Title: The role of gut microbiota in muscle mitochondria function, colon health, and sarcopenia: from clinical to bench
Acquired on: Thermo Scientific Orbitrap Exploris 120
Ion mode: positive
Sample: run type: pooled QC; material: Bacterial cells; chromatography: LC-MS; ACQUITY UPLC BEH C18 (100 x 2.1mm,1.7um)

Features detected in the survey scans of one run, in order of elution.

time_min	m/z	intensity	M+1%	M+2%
1.74	1033.4	1.0e6	57	-
1.74	384.2	6.3e5	-	-
1.74	1018.0	6.3e5	85	-
1.74	182.1	5.7e5	-	-
1.74	627.1	5.5e5	-	-
1.74	820.5	5.0e5	-	-
1.74	910.6	4.5e5	-	-
1.75	487.8	4.4e6	-	-
1.75	362.2	4.0e6	20	-
1.75	324.1	3.2e6	-	-
1.75	1047.2	2.2e6	-	-
1.75	763.4	1.9e6	46	-
1.75	695.5	1.3e6	-	-
1.75	127.0	1.3e6	-	-
1.75	953.1	1.1e6	-	-
1.75	997.6	7.2e5	68	-
1.75	592.1	5.8e5	-	-
1.77	719.1	6.1e6	11	-
1.77	575.9	4.3e6	-	-
1.77	213.1	2.7e6	-	-
1.77	488.3	2.2e6	-	-
1.77	187.1	2.1e6	-	-
1.77	709.8	1.4e6	-	-
1.77	164.1	1.3e6	-	-
1.77	908.6	1.3e6	-	-
1.77	724.5	1.2e6	-	-
1.77	931.1	1.2e6	43	-
1.77	694.4	1.1e6	-	-
1.77	142.0	9.3e5	-	-
1.77	717.8	7.4e5	-	-
1.77	657.1	5.2e5	-	-
1.77	551.3	5.1e5	-	-
1.78	733.1	7.0e6	-	-
1.78	197.1	5.7e6	10	-
1.78	733.8	4.9e6	-	-
1.78	511.3	4.7e6	24	-
1.78	350.2	3.5e6	16	-
1.78	555.4	1.7e6	-	-
1.78	710.1	1.3e6	-	-
1.78	242.1	1.3e6	17	-
